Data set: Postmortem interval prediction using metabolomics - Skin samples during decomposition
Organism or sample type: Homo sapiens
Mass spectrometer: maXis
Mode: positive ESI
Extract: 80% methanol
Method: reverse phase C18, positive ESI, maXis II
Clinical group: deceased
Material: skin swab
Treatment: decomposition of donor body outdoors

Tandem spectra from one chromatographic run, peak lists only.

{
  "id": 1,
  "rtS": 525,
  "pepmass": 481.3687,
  "Mz": [95.0347, 95.0905, 107.9428, 165.1213, 193.1109, 200.1253, 214.1515, 247.2388, 265.2536, 270.2473, 283.1726, 335.2864, 365.2744, 370.0940, 382.3239, 443.3278, 443.3702, 456.4093, 465.3625, 467.3916, 479.3205, 479.3827],
  "RelativeIntensity": [641, 999, 799, 326, 494, 410, 421, 526, 726, 357, 431, 368, 442, 273, 389, 158, 431, 557, 547, 368, 641, 315]
}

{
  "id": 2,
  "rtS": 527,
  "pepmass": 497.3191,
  "Mz": [95.0475, 95.0908, 136.1001, 153.1462, 187.0363, 194.1260, 196.1087, 221.1536, 223.1129, 239.1110, 282.2674, 298.2403, 337.2154, 408.7372, 434.3689, 459.3018, 475.4070, 478.2803, 480.4225, 489.7434, 494.5594, 494.7400, 495.3346, 495.4110],
  "RelativeIntensity": [743, 729, 999, 675, 432, 796, 500, 945, 581, 864, 675, 500, 513, 445, 716, 256, 364, 608, 526, 500, 851, 540, 419, 608]
}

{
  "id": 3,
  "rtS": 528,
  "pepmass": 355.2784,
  "Mz": [89.0638, 222.0440, 240.0658, 319.2370, 353.2589, 355.2776],
  "RelativeIntensity": [210, 219, 188, 166, 342, 999]
}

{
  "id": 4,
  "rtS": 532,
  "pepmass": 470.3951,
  "Mz": [91.0572, 93.0749, 94.0485, 97.0671, 98.0977, 111.1208, 155.0200, 159.0848, 161.1298, 162.1135, 170.1177, 175.1198, 177.0889, 177.1277, 178.1081, 185.1313, 203.1389, 217.1539, 229.1240, 247.2006, 357.3067, 359.3077, 385.3392, 411.3588, 429.2344, 429.3681, 430.3070, 430.3755],
  "RelativeIntensity": [85, 68, 56, 69, 67, 81, 64, 68, 90, 58, 58, 75, 59, 75, 70, 64, 58, 92, 58, 63, 105, 61, 76, 266, 83, 999, 58, 276]
}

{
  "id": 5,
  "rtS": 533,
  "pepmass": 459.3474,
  "Mz": [135.1127, 178.1779, 305.1839, 345.2660, 373.3062, 423.2811, 426.2928, 426.3846, 457.3076, 457.3512, 459.3498],
  "RelativeIntensity": [76, 195, 105, 105, 96, 96, 146, 73, 117, 38, 999]
}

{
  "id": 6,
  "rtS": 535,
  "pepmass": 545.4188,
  "Mz": [99.0818, 164.1177, 171.1319, 185.1914, 195.1353, 197.2198, 215.1338, 217.1972, 233.0882, 233.1475, 239.1269, 250.1632, 255.2286, 261.0710, 261.1410, 262.1438, 263.1504, 275.1036, 288.1584, 290.2154, 291.1954, 293.2139, 305.1138, 305.1429, 507.4232, 526.4086, 527.3915, 545.4195],
  "RelativeIntensity": [82, 184, 85, 93, 85, 89, 141, 145, 67, 76, 95, 74, 85, 65, 476, 113, 78, 69, 80, 69, 109, 124, 83, 83, 76, 83, 63, 999]
}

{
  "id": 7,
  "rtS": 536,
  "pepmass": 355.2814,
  "Mz": [163.1032, 205.1048, 222.0387, 243.1457, 293.1475, 321.2187, 340.3591, 353.2526],
  "RelativeIntensity": [999, 644, 473, 526, 368, 841, 145, 815]
}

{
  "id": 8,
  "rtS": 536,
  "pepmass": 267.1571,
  "Mz": [251.1939],
  "RelativeIntensity": [999]
}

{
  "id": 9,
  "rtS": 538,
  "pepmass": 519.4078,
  "Mz": [109.0717, 119.0685, 228.2087, 235.0702, 235.1217, 239.1485, 365.1629, 406.3686, 467.7570, 483.4210, 501.4037, 517.3589],
  "RelativeIntensity": [269, 269, 165, 215, 999, 254, 168, 165, 47, 107, 93, 269]
}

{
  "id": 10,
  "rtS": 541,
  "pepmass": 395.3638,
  "Mz": [125.1388, 128.1480, 133.0516, 133.0735, 134.1084, 135.0968, 145.1033, 159.1161, 165.1685, 176.1237, 177.1597, 185.1235, 187.1390, 195.1220, 205.1881, 213.1638, 239.1741, 241.1387, 255.1952, 256.2157, 269.1884, 283.2386, 322.2583, 377.2884, 377.3297, 379.2756, 393.3057, 395.3614],
  "RelativeIntensity": [153, 211, 131, 217, 144, 166, 523, 185, 150, 198, 166, 134, 156, 169, 284, 217, 134, 195, 287, 233, 137, 160, 201, 239, 204, 128, 476, 999]
}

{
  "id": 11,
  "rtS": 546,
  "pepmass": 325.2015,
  "Mz": [134.0634, 136.9895, 163.0363, 197.1262, 213.0422, 323.1458],
  "RelativeIntensity": [999, 224, 861, 672, 534, 723]
}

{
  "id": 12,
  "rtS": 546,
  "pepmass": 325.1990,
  "Mz": [291.1813, 325.2020],
  "RelativeIntensity": [140, 999]
}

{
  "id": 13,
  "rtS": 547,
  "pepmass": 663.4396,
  "Mz": [165.0955, 227.1935, 228.1720, 228.2064, 255.2192, 301.2718, 309.2839, 311.2898, 320.2346, 324.2334, 327.0424, 327.0893, 329.2617, 383.0874, 383.1257, 384.1352, 385.1984, 421.3368, 439.2055, 440.2098, 495.2171, 495.2607, 551.3359, 552.3235, 607.3796, 608.4235, 660.4434, 661.4716],
  "RelativeIntensity": [338, 830, 290, 478, 304, 232, 295, 396, 270, 256, 275, 719, 266, 280, 333, 348, 251, 261, 748, 410, 246, 999, 309, 401, 299, 251, 338, 295]
}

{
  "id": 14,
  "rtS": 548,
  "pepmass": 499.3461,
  "Mz": [80.9446, 83.0620, 111.0813, 193.1255, 197.9634, 263.1389, 312.3084, 407.3043, 444.3351, 459.7981, 475.4052, 496.3971, 496.5139, 497.2536, 499.3400],
  "RelativeIntensity": [150, 96, 84, 100, 77, 86, 96, 101, 63, 42, 80, 52, 91, 93, 999]
}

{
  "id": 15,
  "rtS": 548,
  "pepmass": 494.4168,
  "Mz": [79.0533, 97.0679, 99.0476, 119.0199, 127.0763, 133.1006, 142.0826, 147.0851, 147.1231, 148.0999, 148.1198, 149.0619, 150.1347, 163.0761, 163.1044, 175.1106, 175.1453, 176.1098, 186.1430, 193.0871, 193.1212, 194.1179, 293.1658, 297.2579, 297.2837, 311.2975, 475.3792, 476.3220],
  "RelativeIntensity": [39, 42, 183, 46, 43, 108, 60, 57, 69, 45, 47, 44, 42, 142, 38, 257, 40, 53, 51, 130, 999, 109, 44, 69, 49, 55, 56, 46]
}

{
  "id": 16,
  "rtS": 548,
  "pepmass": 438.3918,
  "Mz": [93.0623, 94.0776, 119.0863, 121.1013, 137.0595, 137.0971, 207.1562, 227.1895, 311.1242, 421.3520],
  "RelativeIntensity": [513, 359, 144, 148, 131, 999, 174, 137, 181, 282]
}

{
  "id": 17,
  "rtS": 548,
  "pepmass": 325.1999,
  "Mz": [138.0007, 177.1252, 249.1882, 265.1379, 305.1416],
  "RelativeIntensity": [744, 235, 980, 764, 999]
}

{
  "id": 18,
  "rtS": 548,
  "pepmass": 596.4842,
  "Mz": [109.1076, 111.0804, 151.0526, 151.1148, 167.0985, 169.0833, 169.1040, 177.0888, 178.0803, 183.0696, 183.0996, 195.1023, 196.0952, 213.1093, 249.1796, 259.1387, 261.1855, 277.1737, 278.1798, 281.2542, 295.1091, 295.1896, 296.1133, 296.1851, 338.0971, 411.3629, 593.5162, 596.4905],
  "RelativeIntensity": [99, 79, 93, 117, 195, 111, 74, 79, 95, 80, 80, 420, 140, 108, 82, 118, 103, 271, 134, 87, 95, 999, 86, 330, 89, 79, 214, 79]
}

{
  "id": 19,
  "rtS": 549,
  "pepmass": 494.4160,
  "Mz": [99.0025, 99.0391, 101.0631, 106.0666, 119.0503, 133.1035, 134.0957, 147.1184, 157.1001, 163.0712, 163.1148, 175.1102, 193.0668, 193.1214, 194.1261, 210.1277, 228.1448, 234.1880, 251.0453, 284.2605, 284.7699, 297.2699, 298.2781, 353.2786, 401.2464, 471.7177, 475.3856, 491.4041],
  "RelativeIntensity": [43, 84, 52, 50, 92, 73, 51, 178, 69, 211, 60, 280, 53, 999, 181, 82, 57, 38, 39, 43, 44, 191, 114, 83, 51, 50, 43, 59]
}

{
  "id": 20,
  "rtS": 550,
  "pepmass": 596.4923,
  "Mz": [109.0888, 118.1250, 145.0723, 153.0960, 157.0704, 166.0888, 167.1057, 189.1632, 195.1040, 197.0951, 197.1169, 200.1664, 217.1856, 259.1429, 277.1745, 279.1779, 279.2277, 295.1900, 296.1895, 297.2010, 323.2092, 411.3636, 412.3604, 562.4388, 581.4896, 593.5072, 594.5555, 596.4899],
  "RelativeIntensity": [69, 73, 65, 71, 89, 82, 178, 61, 150, 69, 78, 61, 65, 62, 78, 67, 69, 562, 155, 69, 90, 999, 165, 64, 64, 94, 74, 104]
}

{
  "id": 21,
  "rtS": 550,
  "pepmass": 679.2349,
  "Mz": [93.0611, 175.1435, 183.0837, 199.1683, 233.0739, 279.1619, 327.0743, 337.0885, 338.1020, 348.2743, 365.0500, 365.1226, 366.1194, 366.1436, 379.2292, 383.1284, 399.3036, 439.2044, 440.1702, 495.2640, 542.4384, 552.3142, 643.4385, 663.4346, 664.4385, 676.5309, 677.5004, 677.5372],
  "RelativeIntensity": [161, 333, 180, 177, 248, 191, 218, 619, 186, 188, 207, 999, 295, 268, 229, 303, 194, 224, 199, 319, 166, 175, 227, 472, 273, 175, 352, 216]
}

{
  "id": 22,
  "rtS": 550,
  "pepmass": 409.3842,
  "Mz": [83.0884, 107.0915, 111.1151, 135.1170, 149.1281, 158.1165, 161.1389, 167.1384, 173.1011, 173.1208, 175.1459, 179.0410, 187.1507, 194.1982, 203.1731, 205.1634, 210.1025, 215.1381, 215.1730, 229.1741, 231.1947, 233.2331, 271.2194, 273.2568, 312.2695, 314.2776, 327.2830, 354.2794],
  "RelativeIntensity": [658, 526, 644, 592, 868, 526, 513, 539, 552, 684, 868, 920, 999, 697, 500, 881, 500, 802, 539, 631, 552, 500, 618, 868, 658, 723, 618, 763]
}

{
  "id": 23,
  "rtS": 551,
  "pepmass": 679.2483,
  "Mz": [131.0579, 163.0837, 182.0488, 209.1200, 267.1103, 267.1496, 307.2466, 337.1015, 338.1180, 365.0645, 365.1383, 365.9626, 366.1107, 366.1354, 381.3260, 383.1248, 415.3140, 420.3286, 483.3263, 495.2596, 496.2709, 643.4348, 644.4066, 645.4954, 663.4729, 676.4897, 677.4656, 677.5377],
  "RelativeIntensity": [167, 125, 125, 145, 167, 129, 142, 410, 151, 118, 999, 118, 165, 125, 160, 205, 129, 131, 134, 111, 147, 142, 125, 142, 138, 109, 247, 222]
}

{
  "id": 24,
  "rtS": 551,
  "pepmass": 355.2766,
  "Mz": [107.0876, 177.1200, 222.0344, 353.2725, 355.2807],
  "RelativeIntensity": [161, 151, 127, 82, 999]
}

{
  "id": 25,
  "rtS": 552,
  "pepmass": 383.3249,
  "Mz": [109.0878, 149.1106, 156.0973, 161.0924, 164.1383, 243.2119, 247.2353, 261.2763, 268.2703, 281.1797, 303.2198, 345.2076, 367.2739, 381.1046, 383.3212],
  "RelativeIntensity": [121, 105, 146, 151, 217, 127, 80, 66, 91, 138, 63, 55, 36, 121, 999]
}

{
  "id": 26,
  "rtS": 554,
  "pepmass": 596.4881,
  "Mz": [97.0611, 99.0492, 151.0744, 153.0948, 169.0935, 181.1220, 183.0997, 184.0989, 185.1064, 185.1319, 193.1624, 195.0745, 195.0969, 209.1110, 214.1164, 243.1718, 261.1824, 277.1717, 279.0428, 279.1871, 295.1849, 297.1682, 297.2455, 309.2579, 411.3620, 423.3578, 594.4550, 594.5605],
  "RelativeIntensity": [231, 231, 224, 224, 216, 251, 999, 363, 189, 228, 189, 220, 370, 324, 201, 204, 520, 351, 220, 513, 999, 316, 251, 235, 220, 270, 201, 197]
}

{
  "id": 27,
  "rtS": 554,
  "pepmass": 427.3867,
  "Mz": [93.0625, 97.0993, 107.0892, 111.1157, 119.0790, 137.0995, 137.1328, 149.1025, 175.1447, 189.1486, 205.1541, 207.2072, 207.2297, 215.1708, 219.1925, 219.2117, 220.1725, 221.2168, 320.3430, 369.3484, 375.4006, 407.2754, 409.3476, 410.3228, 410.3806, 425.3247, 425.3677, 427.3806],
  "RelativeIntensity": [223, 152, 192, 182, 206, 209, 182, 317, 226, 186, 290, 196, 179, 196, 216, 297, 159, 172, 182, 213, 152, 182, 169, 175, 203, 240, 186, 999]
}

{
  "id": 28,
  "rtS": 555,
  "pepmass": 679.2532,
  "Mz": [137.9505, 160.1183, 175.1181, 189.1370, 191.1857, 219.1633, 227.1266, 239.1659, 247.2132, 254.1959, 267.1423, 271.2281, 280.2018, 337.1084, 337.1686, 338.0613, 361.2285, 365.0566, 365.1315, 366.1310, 367.1487, 379.2438, 397.2872, 427.0915, 607.3876, 671.4763, 676.5153, 677.4772],
  "RelativeIntensity": [68, 87, 85, 59, 67, 66, 79, 60, 75, 63, 108, 65, 67, 467, 59, 75, 95, 59, 999, 179, 69, 59, 62, 59, 65, 81, 62, 75]
}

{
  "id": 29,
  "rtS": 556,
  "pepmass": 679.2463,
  "Mz": [107.0337, 119.0346, 119.0865, 203.1407, 229.1401, 233.0438, 235.2348, 249.1912, 298.1555, 307.2110, 307.2627, 321.2480, 336.9000, 337.0993, 338.1028, 365.0423, 365.1283, 366.1415, 368.0750, 452.3019, 452.3784, 495.2660, 496.2581, 536.4339, 552.2650, 663.4343, 675.5200, 676.5132],
  "RelativeIntensity": [63, 74, 74, 81, 62, 59, 61, 80, 62, 72, 58, 59, 81, 350, 61, 65, 999, 270, 59, 81, 83, 157, 62, 80, 94, 76, 87, 80]
}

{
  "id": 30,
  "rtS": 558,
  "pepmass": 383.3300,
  "Mz": [97.1016, 110.1139, 117.0942, 125.0905, 171.1010, 175.1228, 177.1595, 189.1576, 247.2390, 283.2248, 293.0310, 303.2497, 357.1763, 381.3275, 383.3315],
  "RelativeIntensity": [50, 33, 99, 51, 41, 65, 54, 68, 35, 14, 35, 48, 63, 61, 999]
}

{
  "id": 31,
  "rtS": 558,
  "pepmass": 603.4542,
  "Mz": [122.0350, 161.1295, 201.1312, 213.0129, 235.2081, 241.2238, 253.1715, 259.1576, 262.1751, 263.1252, 279.2378, 285.2558, 293.1408, 297.2742, 311.1707, 311.2353, 319.1024, 319.1385, 319.1885, 320.0701, 320.1758, 320.1975, 365.1151, 431.3628, 535.4358, 600.4504, 601.4732, 603.4592],
  "RelativeIntensity": [97, 70, 97, 94, 78, 92, 68, 82, 106, 96, 89, 94, 89, 96, 75, 87, 78, 170, 999, 78, 198, 156, 92, 96, 120, 101, 146, 652]
}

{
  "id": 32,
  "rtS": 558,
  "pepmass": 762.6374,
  "Mz": [116.0791, 149.1284, 157.0855, 164.1157, 166.1691, 192.1605, 209.1504, 215.1424, 217.1453, 249.1878, 269.2150, 299.0599, 307.1752, 307.2549, 308.2513, 309.2239, 323.2618, 327.1503, 351.2382, 405.3260, 407.3067, 445.2426, 564.4437, 581.4016, 670.5350, 725.1630, 727.5662, 748.6395],
  "RelativeIntensity": [151, 149, 159, 199, 115, 142, 290, 146, 190, 161, 142, 144, 170, 999, 315, 156, 336, 120, 156, 130, 219, 132, 118, 163, 125, 144, 135, 149]
}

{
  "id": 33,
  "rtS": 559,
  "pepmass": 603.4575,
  "Mz": [82.0748, 181.1342, 202.0977, 207.1399, 227.2072, 248.9837, 281.2440, 311.3030, 318.1032, 319.1510, 319.1812, 319.2097, 334.3057, 344.2906, 348.2367, 364.2744, 365.1338, 413.3890, 416.3923, 459.3843, 550.3578, 589.4813, 600.4132, 600.4481, 601.4299, 601.4862, 601.5232, 603.4586],
  "RelativeIntensity": [135, 177, 216, 190, 145, 135, 197, 329, 242, 203, 506, 168, 226, 122, 151, 287, 193, 187, 129, 151, 126, 135, 161, 116, 290, 226, 351, 999]
}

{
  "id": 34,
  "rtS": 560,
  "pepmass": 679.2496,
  "Mz": [114.0975, 169.0809, 183.0896, 191.1386, 205.1978, 213.1224, 271.2637, 277.1464, 283.2111, 291.1252, 294.1253, 301.2060, 308.2601, 337.1031, 338.0945, 363.2453, 365.1317, 366.0857, 366.1346, 367.1477, 383.1636, 407.2886, 423.2213, 496.2626, 620.4332, 663.4287, 675.5433, 677.5248],
  "RelativeIntensity": [60, 53, 77, 73, 60, 66, 74, 53, 56, 65, 61, 86, 53, 321, 168, 54, 999, 73, 177, 116, 53, 62, 52, 59, 59, 65, 76, 118]
}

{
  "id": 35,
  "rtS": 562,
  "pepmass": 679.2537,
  "Mz": [135.0982, 193.1615, 207.0948, 210.1070, 227.1918, 233.1550, 259.1157, 275.2370, 307.2083, 308.2657, 337.0231, 337.0974, 338.0475, 338.1090, 365.1330, 366.1333, 367.1410, 377.2448, 383.1564, 407.2747, 410.2774, 433.1294, 443.3372, 646.4187, 663.4297, 677.4136, 677.4932, 677.5743],
  "RelativeIntensity": [100, 76, 76, 77, 74, 92, 79, 77, 76, 103, 86, 393, 92, 323, 999, 275, 89, 95, 84, 86, 80, 92, 86, 76, 103, 89, 119, 100]
}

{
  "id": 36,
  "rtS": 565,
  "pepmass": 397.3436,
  "Mz": [96.0896, 100.9569, 129.0590, 133.1004, 150.1379, 153.1607, 161.1261, 163.1452, 173.1277, 175.1164, 199.0735, 241.1566, 255.1903, 261.2387, 269.2339, 275.2477, 299.1705, 315.3093, 322.3393, 337.0905, 338.1083, 370.1777, 377.3201, 395.2196, 395.3633, 397.3393],
  "RelativeIntensity": [214, 46, 160, 131, 163, 168, 139, 148, 70, 109, 158, 124, 112, 267, 97, 124, 95, 92, 34, 124, 134, 66, 80, 68, 479, 999]
}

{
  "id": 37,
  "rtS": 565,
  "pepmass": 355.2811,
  "Mz": [177.0994, 193.2001, 220.1724, 243.1333, 267.0077, 298.1536, 339.3392, 355.2766],
  "RelativeIntensity": [208, 228, 132, 172, 132, 148, 120, 999]
}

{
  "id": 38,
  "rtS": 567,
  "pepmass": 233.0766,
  "Mz": [232.1179, 233.0275, 233.0748, 233.2935],
  "RelativeIntensity": [94, 122, 999, 20]
}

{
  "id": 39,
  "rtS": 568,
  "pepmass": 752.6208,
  "Mz": [89.0634, 99.1139, 113.1340, 133.0840, 183.2088, 225.1826, 227.1319, 227.1988, 228.2019, 229.2056, 250.2510, 262.2544, 263.2454, 265.1441, 271.1924, 271.2301, 330.2486, 355.1284, 411.3704, 413.3060, 509.4855, 529.4097, 649.4958, 749.4520, 749.5349, 750.5337, 750.5825, 752.6147],
  "RelativeIntensity": [37, 24, 33, 26, 31, 29, 41, 999, 296, 24, 25, 82, 53, 31, 35, 32, 31, 36, 25, 25, 24, 33, 37, 33, 30, 34, 37, 415]
}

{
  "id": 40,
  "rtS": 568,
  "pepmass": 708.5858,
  "Mz": [97.1098, 109.1042, 141.1709, 195.0848, 197.1277, 213.1695, 223.1304, 227.2011, 228.2058, 235.1018, 252.2721, 271.2419, 283.2528, 283.2823, 295.9444, 343.2294, 365.0761, 365.1278, 366.1383, 379.3348, 380.2064, 453.3955, 509.3682, 667.4089, 705.6503, 706.5566, 706.6087, 708.5931],
  "RelativeIntensity": [70, 50, 54, 55, 54, 53, 56, 999, 363, 73, 58, 63, 83, 51, 53, 52, 103, 242, 55, 82, 66, 78, 52, 63, 72, 51, 77, 829]
}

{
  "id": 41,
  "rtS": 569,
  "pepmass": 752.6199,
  "Mz": [143.0856, 147.1103, 161.1197, 179.1339, 227.1559, 227.2010, 228.1954, 247.1459, 255.2408, 262.2628, 263.0953, 263.2617, 286.8810, 295.1994, 315.2798, 316.2896, 325.1983, 326.0763, 347.2792, 397.3258, 403.2986, 411.3578, 457.3555, 485.3148, 679.5032, 732.5062, 749.6866, 752.6100],
  "RelativeIntensity": [32, 29, 29, 35, 45, 999, 158, 32, 31, 42, 30, 29, 31, 42, 30, 36, 44, 31, 47, 33, 33, 29, 35, 39, 30, 36, 31, 250]
}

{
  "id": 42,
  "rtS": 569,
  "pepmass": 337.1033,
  "Mz": [238.7796, 296.3311, 319.1770, 335.2563, 337.1002],
  "RelativeIntensity": [23, 25, 18, 45, 999]
}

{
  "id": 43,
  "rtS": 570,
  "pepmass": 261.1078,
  "Mz": [123.1138, 210.1546, 227.1558, 243.1730],
  "RelativeIntensity": [975, 999, 850, 400]
}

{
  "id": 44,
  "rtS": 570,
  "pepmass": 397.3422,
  "Mz": [81.0580, 100.9746, 123.1191, 137.1324, 159.1211, 177.1663, 178.1501, 189.1662, 218.1617, 227.2111, 241.1970, 252.1180, 253.2038, 261.2404, 275.2851, 309.2482, 311.2650, 337.0457, 337.1027, 338.1078, 374.1908, 378.3146, 395.3601, 397.3398],
  "RelativeIntensity": [105, 32, 73, 109, 75, 129, 36, 137, 97, 32, 118, 37, 75, 73, 75, 52, 79, 52, 200, 94, 21, 64, 101, 999]
}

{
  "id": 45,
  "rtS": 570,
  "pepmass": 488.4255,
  "Mz": [89.0183, 89.9908, 113.1320, 121.9630, 123.1159, 135.0288, 184.1480, 247.1498, 248.1278, 248.1592, 252.9885, 338.1103, 359.1529, 359.2720, 471.3674, 471.4050, 486.3383],
  "RelativeIntensity": [228, 154, 285, 51, 131, 999, 146, 828, 120, 325, 68, 111, 225, 217, 106, 322, 140]
}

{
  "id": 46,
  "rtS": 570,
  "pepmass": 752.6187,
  "Mz": [89.0642, 117.0902, 127.1082, 154.1221, 167.0694, 187.0976, 201.1606, 203.1767, 223.1282, 227.1386, 227.1958, 235.1567, 262.2520, 311.3008, 315.2286, 319.2291, 347.2469, 365.1074, 411.3743, 415.3166, 460.3510, 465.2797, 553.3699, 565.2062, 614.4486, 748.5545, 749.6306, 752.6198],
  "RelativeIntensity": [39, 48, 46, 52, 47, 41, 43, 70, 46, 41, 999, 70, 62, 57, 53, 58, 49, 61, 73, 43, 45, 49, 47, 40, 43, 50, 43, 388]
}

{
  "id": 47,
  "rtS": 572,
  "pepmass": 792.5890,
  "Mz": [109.0779, 164.0539, 173.1110, 181.0216, 187.1151, 265.2644, 283.1581, 311.3026, 319.2191, 377.3392, 381.1618, 391.2538, 417.3326, 423.3452, 450.2569, 457.3289, 482.2753, 482.3136, 485.3295, 521.3205, 545.3549, 612.4850, 614.4689, 616.4356, 617.4871, 628.5679, 790.6743, 792.5853],
  "RelativeIntensity": [26, 33, 19, 26, 19, 24, 22, 46, 19, 23, 25, 20, 28, 24, 20, 25, 31, 22, 20, 23, 23, 23, 23, 30, 33, 19, 27, 999]
}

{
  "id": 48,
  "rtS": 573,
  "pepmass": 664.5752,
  "Mz": [108.0902, 111.1099, 123.0890, 149.1094, 163.1041, 177.1123, 195.1247, 199.1472, 227.2003, 227.2419, 228.1627, 228.2027, 255.2264, 268.1452, 282.2287, 315.2296, 327.0584, 363.2586, 365.1312, 379.2486, 384.3020, 467.3919, 551.3193, 577.4350, 631.5082, 649.5170, 659.4238, 661.6163],
  "RelativeIntensity": [55, 35, 45, 32, 31, 47, 31, 27, 999, 35, 29, 112, 55, 34, 34, 39, 27, 27, 82, 36, 33, 31, 29, 36, 30, 45, 29, 33]
}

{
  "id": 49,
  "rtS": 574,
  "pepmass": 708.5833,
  "Mz": [125.1326, 175.1168, 178.1287, 181.1486, 221.1584, 227.1261, 227.1975, 228.2002, 239.1455, 261.1030, 261.1312, 277.2212, 289.2012, 311.2991, 312.2935, 313.1904, 315.2630, 347.2097, 364.9883, 365.1282, 365.3128, 366.1425, 399.3879, 509.3692, 556.4301, 689.5483, 705.6350, 706.5928],
  "RelativeIntensity": [67, 86, 72, 63, 66, 70, 999, 171, 75, 80, 73, 64, 63, 81, 77, 70, 64, 68, 67, 539, 71, 212, 67, 71, 72, 85, 70, 85]
}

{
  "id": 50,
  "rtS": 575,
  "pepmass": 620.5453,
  "Mz": [95.0199, 131.0705, 135.1037, 173.1164, 195.1012, 210.1870, 225.9669, 227.1982, 228.1992, 229.2099, 236.1953, 245.1157, 255.2300, 277.1767, 295.1914, 311.3009, 337.2009, 391.3455, 396.3780, 397.3393, 411.3743, 422.2918, 461.3460, 601.5291, 603.5145, 614.1814, 618.4677, 620.5403],
  "RelativeIntensity": [71, 72, 55, 61, 63, 52, 62, 999, 189, 71, 49, 41, 89, 52, 60, 69, 40, 46, 39, 45, 119, 58, 46, 53, 108, 45, 67, 490]
}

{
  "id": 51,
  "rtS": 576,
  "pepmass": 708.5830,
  "Mz": [117.0957, 133.0748, 151.1023, 160.1124, 202.1580, 207.1476, 211.1512, 224.1512, 227.1974, 228.2005, 229.2063, 289.2064, 298.2652, 305.2114, 315.2647, 337.0414, 365.0705, 365.1334, 366.1402, 395.0633, 410.2694, 480.3324, 637.4415, 687.5604, 693.4395, 693.5966, 706.5782, 708.5912],
  "RelativeIntensity": [62, 36, 41, 34, 45, 39, 34, 39, 999, 88, 40, 55, 45, 34, 52, 34, 35, 408, 78, 44, 44, 36, 48, 40, 34, 36, 48, 376]
}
